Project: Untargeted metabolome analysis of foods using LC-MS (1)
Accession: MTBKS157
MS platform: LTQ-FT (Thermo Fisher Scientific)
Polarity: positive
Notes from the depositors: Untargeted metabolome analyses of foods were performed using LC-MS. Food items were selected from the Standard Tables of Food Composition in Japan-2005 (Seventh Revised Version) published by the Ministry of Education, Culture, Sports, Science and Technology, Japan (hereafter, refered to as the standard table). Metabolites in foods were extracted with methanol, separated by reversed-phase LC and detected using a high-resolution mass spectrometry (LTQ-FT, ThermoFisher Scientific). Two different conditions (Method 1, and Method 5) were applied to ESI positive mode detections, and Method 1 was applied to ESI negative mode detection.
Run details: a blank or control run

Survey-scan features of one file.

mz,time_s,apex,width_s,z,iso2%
496.421,6044,5.8e3,35,-,-
394.576,6044,5.7e3,32,-,-
667.607,6044,5.3e3,27,-,-
396.259,6044,3.7e3,46,-,-
357.246,6044,3.2e3,29,-,-
392.228,6044,2.7e3,20,-,-
479.315,6045,4.4e3,44,-,-
301.274,6045,3.6e3,30,-,-
552.417,6047,5.9e3,14,-,-
685.526,6047,4.8e3,137,-,-
249.206,6047,4.7e3,14,-,-
424.939,6047,4.6e3,14,-,-
394.590,6047,4.0e3,14,-,-
461.304,6047,3.7e3,73,-,-
502.198,6047,2.9e3,16,-,-
455.287,6047,2.4e3,43,-,-
732.448,6048,4.8e3,38,-,-
440.304,6048,4.3e3,19,-,-
686.541,6048,4.2e3,30,-,-
281.247,6048,2.9e3,24,-,-
604.406,6048,2.9e3,91,-,-
377.326,6048,2.9e3,24,-,-
552.384,6050,4.8e3,14,-,-
266.233,6050,3.3e3,27,-,-
734.511,6052,4.9e3,24,-,-
644.591,6052,4.6e3,28,-,-
452.395,6052,4.5e3,43,-,-
554.463,6052,2.5e3,16,-,-
394.353,6053,5.9e3,21,-,-
267.268,6053,3.6e3,25,-,-
408.368,6053,3.5e3,25,-,-
459.282,6053,3.3e3,28,-,-
421.352,6053,3.3e3,38,-,-
409.281,6053,2.9e3,105,-,-
281.247,6053,2.7e3,25,-,-
681.485,6055,5.2e3,22,-,-
328.275,6055,4.1e3,16,-,-
301.274,6056,5.8e3,18,-,-
1380.927,6056,5.7e3,18,-,-
717.534,6056,3.4e3,40,-,-
774.595,6058,4.6e3,59,1,-
489.333,6058,4.5e3,14,-,-
198.185,6058,3.7e3,13,-,-
997.609,6058,3.6e3,93,-,-
460.324,6058,3.0e3,8,-,-
249.206,6060,5.3e3,11,-,-
475.317,6060,3.6e3,18,-,-
708.513,6060,2.5e3,19,-,-
424.940,6061,5.4e3,21,-,-
253.086,6061,3.3e3,21,-,-
405.263,6061,3.1e3,13,-,-
893.548,6061,2.8e3,64,-,-
394.582,6063,6.1e3,57,-,-
336.326,6063,5.8e3,21,-,-
493.294,6063,4.0e3,65,-,-
949.591,6063,3.7e3,9,-,-
668.349,6063,3.7e3,10,-,-
721.375,6063,3.5e3,11,1,-
670.709,6063,2.5e3,169,-,-
967.603,6064,4.8e3,11,1,-
520.336,6064,3.8e3,298,-,-
628.385,6064,3.5e3,114,-,-
496.421,6064,3.2e3,13,-,-
198.185,6066,4.8e3,123,-,-
849.520,6066,4.3e3,174,-,-
1104.791,6066,4.2e3,31,-,-
460.346,6066,3.9e3,45,-,-
359.261,6066,3.1e3,29,-,-
1110.224,6066,3.1e3,13,-,-
866.533,6066,2.9e3,34,-,-
368.281,6066,2.5e3,42,-,-
642.515,6068,3.8e3,27,-,-
343.266,6068,3.6e3,98,-,-
655.552,6068,3.4e3,128,-,-
373.241,6068,3.3e3,11,-,-
656.401,6068,2.8e3,135,-,-
747.863,6068,2.7e3,35,-,-
611.603,6068,2.6e3,97,-,-
844.081,6069,3.0e3,82,-,-
394.593,6072,5.2e3,15,-,-
654.539,6072,4.5e3,90,-,-
606.528,6072,2.7e3,11,-,-
592.532,6072,2.5e3,13,-,-
730.568,6074,5.9e3,77,-,-
695.500,6074,4.4e3,36,-,-
328.275,6074,3.8e3,21,-,-
715.555,6074,2.7e3,56,-,-
368.270,6075,2.5e3,27,-,-
249.206,6077,4.5e3,19,-,-
441.271,6077,3.2e3,57,-,-
805.494,6079,4.6e3,92,-,-
667.514,6079,3.3e3,88,1,70
448.259,6079,3.0e3,42,-,-
281.247,6079,2.8e3,12,-,-
752.553,6080,4.5e3,47,-,-
750.983,6080,2.7e3,59,-,-
427.292,6082,3.3e3,21,-,-
355.230,6082,2.6e3,31,-,-
502.189,6084,4.1e3,36,-,-
396.259,6084,3.8e3,86,-,-
410.239,6084,3.2e3,52,-,-
359.261,6084,3.1e3,46,-,-
612.375,6084,2.9e3,59,-,-
368.274,6084,2.8e3,13,-,-
524.307,6084,2.7e3,18,-,-
378.249,6085,5.0e3,59,-,-
672.411,6085,4.8e3,55,-,-
422.257,6085,4.2e3,19,-,-
734.510,6085,3.9e3,33,-,-
253.086,6085,3.1e3,36,-,-
576.374,6085,2.6e3,12,-,-
424.948,6087,5.7e3,7,-,-
479.315,6087,4.1e3,85,-,-
249.206,6089,6.1e3,30,-,-
615.789,6089,4.9e3,298,-,-
341.251,6089,4.1e3,92,-,-
1147.328,6089,2.9e3,25,-,-
774.583,6089,2.5e3,7,-,-
461.304,6090,5.2e3,33,-,-
865.531,6090,4.9e3,34,-,-
496.421,6090,4.5e3,17,-,-
417.296,6090,3.0e3,115,-,-
468.317,6090,2.7e3,26,-,-
422.257,6092,4.2e3,59,-,-
526.432,6092,3.5e3,11,-,-
780.192,6092,3.0e3,13,-,-
937.863,6092,2.9e3,15,-,-
920.663,6095,4.8e3,37,-,-
748.528,6095,4.2e3,30,-,-
506.296,6095,2.6e3,10,-,-
328.274,6095,2.6e3,28,-,-
1110.257,6097,3.2e3,19,-,-
658.511,6098,3.2e3,33,-,-
681.484,6098,2.6e3,41,-,-
552.421,6100,5.2e3,10,-,-
732.449,6100,4.8e3,11,1,-
452.395,6100,4.5e3,18,-,-
424.941,6100,3.7e3,15,-,-
424.920,6102,6.0e3,10,-,-
460.330,6102,4.5e3,21,-,-
654.539,6102,4.3e3,26,-,-
496.421,6102,3.7e3,31,-,-
281.247,6102,2.8e3,31,-,-
604.406,6105,5.5e3,16,-,-
394.563,6105,3.5e3,13,-,-
654.333,6105,2.5e3,24,-,-
283.263,6107,6.0e3,18,-,-
552.387,6107,5.5e3,8,-,-
408.368,6107,2.9e3,28,-,-
460.322,6107,2.5e3,26,-,-
493.294,6108,4.1e3,87,-,-
489.332,6108,3.9e3,15,-,-
732.447,6108,3.7e3,64,-,-
700.427,6108,3.0e3,29,-,-
424.922,6110,4.0e3,26,-,-
664.458,6110,3.9e3,41,-,-
590.391,6110,3.8e3,31,-,-
475.316,6110,3.1e3,12,-,-
794.208,6111,5.4e3,10,1,-
960.955,6111,3.3e3,248,-,-
422.296,6111,2.9e3,18,-,-
448.259,6111,2.7e3,10,-,-
424.926,6113,6.1e3,30,-,-
394.575,6113,5.7e3,30,-,-
472.258,6113,5.6e3,31,-,-
249.206,6113,4.9e3,15,-,-
460.338,6113,4.8e3,16,-,-
461.304,6113,4.6e3,49,-,-
920.647,6113,4.6e3,31,-,-
1110.239,6113,3.1e3,15,-,-
727.144,6113,2.8e3,10,-,-
283.263,6115,6.0e3,48,-,-
1104.766,6115,5.0e3,25,-,-
502.181,6115,4.0e3,44,-,-
656.530,6115,2.7e3,25,-,-
431.275,6116,3.3e3,89,-,-
700.557,6116,3.3e3,52,-,-
451.068,6116,3.0e3,189,-,-
739.574,6116,2.7e3,20,-,-
766.533,6116,2.6e3,86,-,-
720.563,6118,3.1e3,54,-,-
667.514,6118,2.8e3,21,-,-
668.520,6118,2.6e3,15,-,-
1040.634,6118,2.5e3,41,-,-
821.504,6120,3.6e3,33,-,-
392.228,6120,2.7e3,52,-,-
738.574,6121,5.1e3,79,-,-
540.448,6121,3.7e3,51,-,-
392.264,6121,3.5e3,38,-,-
454.247,6121,3.1e3,51,-,-
789.108,6121,2.6e3,25,-,-
706.585,6123,5.6e3,91,1,-
717.535,6123,4.8e3,40,-,-
672.412,6123,4.6e3,104,-,-
688.574,6123,3.1e3,71,-,-
680.482,6123,2.5e3,40,-,-
297.242,6125,5.1e3,15,-,-
690.475,6125,4.0e3,23,-,-
667.516,6125,4.0e3,43,-,-
744.583,6125,3.5e3,49,-,-
1264.131,6125,3.0e3,76,-,-
654.567,6125,2.9e3,16,-,-
715.555,6125,2.7e3,54,-,-
527.071,6125,2.5e3,66,-,-
253.086,6126,3.3e3,63,-,-
832.637,6126,2.9e3,48,-,-
249.206,6128,4.2e3,23,-,-
770.564,6128,2.9e3,132,-,-
654.538,6130,4.4e3,25,-,-
740.287,6130,3.5e3,8,-,-
1110.259,6130,2.9e3,18,-,-
355.230,6130,2.7e3,40,-,-
266.233,6130,2.6e3,54,-,-
328.275,6130,2.6e3,36,-,-
460.334,6131,4.9e3,30,-,-
526.432,6131,3.1e3,56,-,-
954.586,6131,2.5e3,62,-,-
874.360,6133,4.0e3,10,1,-
401.290,6134,2.5e3,28,-,-
1380.993,6136,6.0e3,10,-,-
1104.810,6136,4.7e3,10,-,-
1265.134,6136,4.4e3,54,-,-
789.180,6136,4.0e3,8,-,-
1073.311,6136,3.4e3,56,-,-
460.360,6136,3.0e3,11,-,-
784.544,6136,3.0e3,94,-,-
554.162,6136,2.7e3,11,-,-
599.493,6136,2.5e3,49,-,-
343.266,6138,3.8e3,15,-,-
371.101,6138,3.4e3,11,-,-
399.285,6138,3.2e3,100,-,-
700.557,6138,3.2e3,10,-,-
297.242,6139,6.0e3,13,-,-
654.576,6139,5.7e3,43,-,-
1110.280,6139,3.2e3,20,-,-
865.531,6141,4.9e3,46,1,-
618.422,6141,4.6e3,26,-,-
1074.309,6141,2.9e3,71,-,-
552.400,6143,5.7e3,5,-,-
788.611,6143,5.0e3,50,1,-
821.504,6143,3.6e3,45,-,-
502.183,6143,3.1e3,8,-,-
424.918,6144,5.7e3,7,-,-
685.526,6144,4.0e3,28,-,-
1286.171,6144,3.0e3,30,-,-
685.634,6146,3.3e3,36,-,-
586.469,6146,2.6e3,12,-,-
707.589,6146,2.5e3,13,-,-
1014.866,6148,4.1e3,61,-,-
1250.152,6148,3.5e3,35,1,-
732.448,6148,3.5e3,55,1,-
1072.310,6148,3.1e3,74,-,-
720.563,6148,2.9e3,28,-,-
1287.175,6149,3.6e3,41,-,-
668.611,6149,3.1e3,52,-,-
920.673,6151,5.5e3,35,-,-
460.348,6151,4.9e3,41,-,-
502.200,6151,4.8e3,35,-,-
1104.799,6151,4.5e3,23,-,-
1036.879,6151,3.0e3,48,-,-
368.281,6151,2.8e3,62,-,-
672.552,6151,2.6e3,22,-,-
1380.979,6153,6.1e3,12,-,-
776.474,6153,4.6e3,53,-,-
249.206,6153,4.5e3,17,-,-
963.528,6153,2.5e3,25,-,-
368.276,6154,2.8e3,33,-,-
716.438,6156,6.0e3,135,-,-
502.192,6156,4.9e3,38,-,-
937.864,6156,4.8e3,83,1,-
297.242,6156,4.0e3,25,-,-
472.258,6156,3.0e3,35,-,-
613.802,6158,4.2e3,7,-,-
249.206,6159,3.8e3,17,-,-
1013.863,6159,3.6e3,56,-,-
595.548,6159,3.5e3,33,-,-
554.463,6161,5.1e3,90,-,-
598.490,6161,4.8e3,49,-,-
281.248,6161,3.0e3,45,-,-
448.258,6161,2.8e3,127,-,-
704.192,6161,2.6e3,10,-,-
686.542,6163,4.0e3,25,-,-
417.296,6163,3.9e3,65,-,-
745.588,6163,3.6e3,25,-,-
283.263,6163,3.4e3,57,-,-
724.594,6163,2.5e3,40,-,-
685.636,6164,3.4e3,30,-,-
1110.296,6164,2.9e3,18,-,-
544.458,6164,2.5e3,20,-,-
552.429,6166,5.6e3,18,-,-
700.558,6166,5.2e3,32,-,-
922.570,6166,3.3e3,87,-,-
642.576,6166,2.8e3,22,-,-
558.312,6166,2.5e3,97,-,-
327.271,6168,5.8e3,47,-,-
383.363,6169,5.2e3,22,-,-
671.547,6169,4.1e3,28,-,-
618.422,6169,3.3e3,57,-,-
353.324,6169,3.1e3,18,-,-
938.866,6169,3.0e3,30,-,-
565.606,6169,2.6e3,55,-,-
774.480,6169,2.5e3,67,-,-
461.305,6171,3.7e3,55,-,-
249.206,6171,3.6e3,24,-,-
645.595,6171,2.7e3,63,-,-
493.295,6171,2.6e3,30,-,-
920.657,6173,4.5e3,37,-,-
408.272,6173,3.7e3,13,-,-
744.455,6173,3.0e3,71,-,-
478.313,6173,2.7e3,12,-,-
865.531,6174,4.7e3,37,-,-
280.248,6174,2.8e3,63,-,-
790.490,6174,2.5e3,108,-,-
1086.326,6174,2.5e3,50,1,-
653.536,6176,4.5e3,25,-,-
436.273,6176,3.1e3,43,-,-
378.285,6176,3.1e3,58,-,-
686.543,6176,3.1e3,20,-,-
1380.950,6178,6.0e3,42,-,-
1104.780,6178,4.1e3,35,-,-
718.210,6179,4.8e3,13,1,39
714.574,6179,3.2e3,79,-,-
624.201,6181,5.0e3,48,1,-
704.193,6181,4.6e3,22,-,-
426.289,6184,4.4e3,45,-,-
611.184,6184,3.9e3,50,-,-
460.333,6186,4.1e3,13,-,-
280.248,6186,3.3e3,10,-,-
612.182,6186,3.0e3,55,-,-
564.882,6186,2.7e3,72,-,-
394.572,6188,4.5e3,18,-,-
834.517,6188,3.3e3,39,-,-
844.082,6188,2.5e3,83,-,-
394.577,6190,5.4e3,30,-,-
632.438,6190,4.5e3,13,-,-
409.202,6190,3.2e3,15,-,-
646.453,6190,3.0e3,20,-,-
502.189,6191,4.2e3,28,-,-
510.437,6191,3.1e3,47,-,-
267.268,6193,6.2e3,18,-,-
460.348,6193,3.4e3,39,-,-
550.324,6193,2.7e3,20,-,-
701.561,6195,2.5e3,45,-,-
694.497,6196,3.9e3,47,-,-
746.462,6196,2.9e3,18,-,-
706.585,6196,2.8e3,30,-,-
249.206,6198,4.8e3,13,-,-
821.504,6198,2.9e3,78,-,-
538.323,6198,2.5e3,124,-,-
776.475,6199,3.6e3,52,-,-
789.171,6201,5.8e3,8,-,-
460.354,6201,3.1e3,18,-,-
502.204,6201,3.0e3,8,-,-
656.532,6203,5.1e3,100,-,-
653.537,6203,2.8e3,32,-,-
280.248,6204,3.4e3,17,-,-
406.244,6204,3.0e3,87,-,-
410.275,6204,2.8e3,159,-,-
424.937,6206,5.2e3,30,-,-
1380.981,6206,5.1e3,20,-,-
694.497,6206,4.9e3,48,-,-
920.671,6206,3.6e3,17,-,-
1104.799,6206,3.2e3,20,-,-
394.588,6206,3.2e3,30,-,-
1234.366,6206,2.6e3,40,-,-
374.254,6206,2.5e3,90,-,-
424.255,6208,3.8e3,30,-,-
479.315,6208,2.8e3,83,-,-
818.507,6208,2.6e3,149,-,-
424.941,6209,3.1e3,20,-,-
598.490,6211,3.3e3,20,-,-
552.382,6213,5.8e3,10,-,-
613.740,6213,3.2e3,20,-,-
422.294,6215,5.3e3,146,-,-
730.454,6215,3.2e3,88,-,-
424.925,6216,4.5e3,19,-,-
552.401,6218,5.1e3,14,-,-
632.439,6220,4.0e3,19,-,-
480.280,6220,2.8e3,37,-,-
360.275,6220,2.8e3,52,-,-
953.861,6221,6.1e3,75,-,-
392.264,6221,4.7e3,76,-,-
280.248,6221,3.5e3,24,-,-
249.206,6221,3.1e3,32,-,-
524.307,6225,2.8e3,87,-,-
789.138,6226,5.3e3,10,-,-
1235.366,6226,3.5e3,70,-,-
920.655,6226,2.8e3,10,-,-
685.635,6226,2.6e3,67,-,-
802.627,6228,3.6e3,41,-,-
482.423,6228,3.0e3,24,-,-
776.475,6228,3.0e3,45,-,-
878.544,6228,2.9e3,120,-,-
378.285,6228,2.5e3,109,-,-
468.263,6228,2.5e3,154,-,-
394.562,6230,4.4e3,7,-,-
424.914,6230,4.0e3,19,-,-
460.322,6230,3.1e3,15,-,-
612.505,6232,5.0e3,92,-,-
424.921,6233,5.4e3,17,-,-
